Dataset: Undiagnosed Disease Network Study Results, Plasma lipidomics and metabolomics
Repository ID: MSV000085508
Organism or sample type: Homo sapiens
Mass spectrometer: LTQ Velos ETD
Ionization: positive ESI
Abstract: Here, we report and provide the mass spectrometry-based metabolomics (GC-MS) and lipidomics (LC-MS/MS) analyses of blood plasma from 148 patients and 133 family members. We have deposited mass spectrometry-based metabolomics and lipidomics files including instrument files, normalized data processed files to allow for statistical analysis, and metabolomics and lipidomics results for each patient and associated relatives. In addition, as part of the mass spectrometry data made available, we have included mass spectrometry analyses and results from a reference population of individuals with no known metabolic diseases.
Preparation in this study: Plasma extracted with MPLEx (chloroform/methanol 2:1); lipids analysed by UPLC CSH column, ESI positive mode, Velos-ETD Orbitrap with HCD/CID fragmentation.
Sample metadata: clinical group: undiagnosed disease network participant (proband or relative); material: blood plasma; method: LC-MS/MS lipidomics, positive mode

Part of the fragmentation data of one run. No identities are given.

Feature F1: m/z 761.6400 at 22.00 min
(184.0372 100)
(185.0339 29)
(186.0395 10)
(742.8836 3)
(743.6679 20)

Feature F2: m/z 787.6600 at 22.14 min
(184.0299 100)
(185.0178 27)
(186.0038 10)
(769.6912 19)

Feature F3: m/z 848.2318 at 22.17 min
(124.9999 2)
(149.0451 8)
(163.0604 7)
(184.0733 53)
(221.0843 9)
(223.0639 3)
(225.0431 4)
(237.0795 100)
(239.0945 3)
(267.0001 2)
(281.0512 13)
(285.0095 4)
(299.0622 9)
(311.0982 7)
(341.0176 8)
(355.0700 30)
(359.0287 6)
(400.9857 3)
(415.0375 8)
(429.0882 3)
(664.5097 7)
(665.5078 3)

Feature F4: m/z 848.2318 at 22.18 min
(183.9842 20)
(207.0470 7)
(223.0116 3)
(237.0172 100)
(266.9854 3)
(280.9860 6)
(311.0331 14)
(341.0522 3)
(355.0042 35)
(371.0190 10)
(385.0420 7)
(429.0302 10)
(444.9850 3)
(459.1844 3)
(503.0864 14)
(576.9612 7)
(664.4700 18)
(665.5352 8)
(788.4641 12)
(789.4451 5)
(799.1511 10)
(815.1485 11)

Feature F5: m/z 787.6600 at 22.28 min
(184.0258 100)
(185.0305 25)
(185.9907 8)
(768.5742 4)
(769.5748 18)

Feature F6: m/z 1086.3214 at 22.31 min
(264.9751 3)
(266.9606 8)
(269.0433 4)
(280.9446 23)
(284.8941 2)
(299.0296 3)
(324.9179 7)
(340.9972 23)
(354.9722 100)
(358.9507 4)
(371.0219 8)
(414.9830 5)
(428.9877 59)
(444.9684 13)
(502.9757 49)
(576.9745 9)
(798.9136 3)
(807.6082 2)
(1021.2988 3)
(1036.1689 11)
(1037.1299 55)
(1051.2338 26)

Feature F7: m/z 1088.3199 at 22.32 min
(281.0811 47)
(300.1096 10)
(340.9287 20)
(355.0161 100)
(356.0662 60)
(357.0493 67)
(371.0553 22)
(372.1617 13)
(428.9658 84)
(430.9716 62)
(447.1015 15)
(502.9078 40)
(504.0836 43)
(505.0954 21)
(578.1770 13)
(816.6893 11)
(994.7914 12)
(1037.2347 12)
(1038.5507 58)
(1039.2561 77)
(1052.5319 18)
(1053.3054 42)

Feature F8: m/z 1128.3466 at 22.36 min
(355.8676 10)
(498.2986 100)
(503.1155 10)
(626.6274 11)
(636.0901 12)
(643.6169 11)
(721.3806 8)
(764.4494 10)
(779.5289 9)
(807.7035 25)
(808.5340 31)
(809.6384 24)
(816.6125 7)
(819.6119 10)
(848.9709 15)
(882.6071 10)
(893.7832 7)
(1036.6036 8)
(1038.0194 7)
(1069.5496 10)
(1076.7889 9)
(1111.7531 39)

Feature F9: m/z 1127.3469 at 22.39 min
(266.9688 20)
(340.9583 38)
(498.2886 36)
(520.3500 23)
(562.9830 27)
(653.0282 18)
(735.4257 25)
(807.6424 100)
(808.6805 63)
(816.6518 19)
(843.7734 29)
(862.5598 23)
(941.7567 25)
(944.0330 25)
(996.9238 34)
(1017.0280 20)
(1067.6105 71)
(1074.8021 27)
(1075.7533 33)
(1077.6014 28)
(1109.4827 39)
(1110.7920 88)

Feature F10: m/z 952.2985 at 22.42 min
(237.0346 20)
(311.0739 3)
(607.1146 4)
(681.1042 9)
(902.2238 13)
(903.1786 100)

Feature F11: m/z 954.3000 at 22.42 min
(163.0604 4)
(207.0686 3)
(223.0638 6)
(237.0794 100)
(238.0800 27)
(239.0759 20)
(311.0980 6)
(312.0991 2)

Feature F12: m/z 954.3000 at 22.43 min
(236.9968 15)
(237.9868 5)
(238.9804 4)
(609.0747 2)
(681.0482 2)
(682.1105 2)
(683.0806 7)
(903.6183 8)
(904.4503 23)
(905.1161 100)

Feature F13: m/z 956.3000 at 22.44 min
(163.0606 5)
(207.0680 2)
(223.0639 5)
(225.0595 3)
(237.0795 100)
(238.0800 43)
(239.0760 48)
(240.0771 9)
(241.0723 2)
(311.0980 4)
(312.0984 3)
(313.0964 4)

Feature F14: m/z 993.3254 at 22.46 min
(370.1142 17)
(384.4270 31)
(390.1083 13)
(573.6490 17)
(832.8754 100)
(836.5436 40)
(846.0396 29)
(855.5318 12)
(872.6860 25)
(889.2914 40)
(893.0201 15)
(908.5082 73)
(921.7554 48)
(930.4757 38)
(933.7598 47)
(947.0193 16)
(956.6857 38)
(957.8080 82)
(974.7821 25)
(975.7010 63)
(976.7820 28)
(984.6863 82)

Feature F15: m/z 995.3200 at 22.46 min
(268.0149 34)
(564.0849 8)
(594.1876 41)
(777.7525 25)
(782.3101 17)
(837.3087 10)
(853.6326 24)
(881.2274 25)
(881.8276 7)
(910.6190 100)
(932.4309 20)
(935.9662 14)
(949.9984 22)
(959.5362 7)
(977.9498 17)

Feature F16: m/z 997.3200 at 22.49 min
(355.9480 23)
(429.0506 17)
(504.0916 14)
(611.4053 11)
(735.6117 15)
(744.4526 14)
(776.4128 33)
(808.9777 6)
(854.5333 10)
(883.9453 44)
(888.9496 67)
(906.0876 11)
(912.6457 100)
(934.7976 18)
(937.6180 25)
(943.9179 36)
(961.0944 20)
(968.1637 34)
(979.1183 21)
(979.8304 54)

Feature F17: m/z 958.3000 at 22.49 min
(237.0657 7)
(238.0450 5)
(239.0525 6)
(240.0616 2)
(685.1340 3)
(686.1629 2)
(687.1792 2)
(908.1127 35)
(909.1688 100)

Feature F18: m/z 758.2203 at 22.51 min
(147.0658 17)
(149.0450 58)
(167.0557 7)
(184.0736 4)
(207.0326 9)
(221.0847 49)
(225.0432 27)
(239.0953 14)
(266.9994 6)
(281.0515 100)
(285.0099 11)
(299.0621 68)
(326.9663 11)
(341.0181 70)
(344.9769 15)
(355.0705 47)
(359.0290 48)
(400.9852 6)
(415.0374 59)
(429.0891 19)
(475.0038 8)
(503.1082 5)

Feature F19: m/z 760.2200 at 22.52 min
(147.0656 25)
(149.0449 86)
(184.0733 25)
(221.0845 62)
(225.0430 36)
(281.0513 100)
(282.0516 38)
(283.0484 48)
(299.0618 69)
(300.0623 27)
(301.0592 33)
(341.0178 59)
(342.0182 33)
(343.0156 44)
(355.0701 37)
(357.0677 28)
(359.0286 42)
(360.0293 24)
(361.0263 31)
(415.0368 35)
(416.0373 25)
(417.0350 52)

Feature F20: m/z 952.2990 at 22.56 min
(237.1051 18)
(311.1053 3)
(607.1807 4)
(681.1462 9)
(902.3331 15)
(903.2223 100)

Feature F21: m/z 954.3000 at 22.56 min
(163.0604 4)
(207.0683 2)
(223.0634 5)
(237.0793 100)
(238.0798 24)
(239.0758 20)
(311.0984 5)

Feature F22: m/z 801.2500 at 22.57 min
(183.9919 100)
(184.9701 15)
(782.5557 16)
(783.5815 5)

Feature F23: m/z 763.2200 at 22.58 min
(149.0447 94)
(151.0415 52)
(184.0732 70)
(221.0840 51)
(223.0804 39)
(281.0511 68)
(282.0516 63)
(283.0481 100)
(284.0486 53)
(299.0616 39)
(300.0622 42)
(301.0591 66)
(302.0590 39)
(343.0154 70)
(344.0154 60)
(357.0673 44)
(358.0677 40)
(361.0257 48)
(362.0267 38)
(417.0345 44)
(418.0343 55)
(638.5842 49)

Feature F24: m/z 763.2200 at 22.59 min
(280.9854 49)
(281.9985 62)
(282.9694 100)
(283.9657 57)
(284.9881 29)
(298.9612 16)
(300.9711 20)
(342.9397 18)
(357.0095 16)
(357.9827 16)
(430.0077 16)
(430.9937 42)
(432.0063 52)
(432.9996 34)
(433.9725 23)
(504.0444 20)
(505.0394 56)
(506.0208 87)
(507.0357 73)
(508.0145 64)
(638.4784 38)
(639.5083 18)

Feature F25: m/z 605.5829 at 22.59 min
(299.1989 75)
(300.2076 5)
(345.3329 5)
(346.2939 71)
(569.6167 5)
(570.5015 88)
(588.4552 100)

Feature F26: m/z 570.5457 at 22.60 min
(120.9904 3)
(123.0012 6)
(125.0461 3)
(135.0277 10)
(136.0681 3)
(137.0009 7)
(149.0383 6)
(151.0748 4)
(158.0646 3)
(172.1325 3)
(207.2197 4)
(225.1289 45)
(253.2479 4)
(254.2335 31)
(271.2574 10)
(272.2815 100)
(299.2234 46)
(327.2664 3)
(328.2724 21)
(496.4913 10)
(514.4914 3)
(553.3960 3)

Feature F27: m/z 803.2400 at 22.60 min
(184.0222 82)
(185.0103 11)
(186.0934 5)
(414.3063 12)
(415.3640 2)
(491.1514 5)
(509.1921 6)
(639.6592 3)
(661.6142 14)
(662.5644 7)
(679.6444 11)
(680.5988 3)
(759.4849 100)
(760.5892 52)
(784.7250 2)
(785.7471 3)

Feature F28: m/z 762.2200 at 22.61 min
(149.0448 100)
(151.0415 35)
(184.0732 32)
(221.0843 54)
(223.0807 32)
(225.0423 29)
(281.0511 61)
(282.0516 47)
(283.0484 84)
(284.0489 24)
(299.0615 47)
(300.0617 30)
(301.0593 57)
(341.0180 33)
(342.0184 27)
(343.0152 70)
(357.0677 43)
(360.0281 24)
(361.0262 50)
(417.0355 51)
(418.0345 30)
(419.0338 30)

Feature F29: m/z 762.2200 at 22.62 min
(281.0413 69)
(282.0426 54)
(283.0370 100)
(284.0894 34)
(285.1154 27)
(299.0190 13)
(301.1020 20)
(343.0696 22)
(357.0662 20)
(416.9780 11)
(429.0549 14)
(430.0929 22)
(431.0665 58)
(432.0632 21)
(433.0512 36)
(503.0449 11)
(504.1651 24)
(505.0654 78)
(506.1057 68)
(507.0749 77)
(638.6405 13)
(744.9880 10)

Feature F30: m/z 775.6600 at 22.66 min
(184.0330 100)
(184.9945 28)
(186.0205 9)
(650.6187 3)
(651.6790 4)
(756.7147 4)
(757.6431 16)
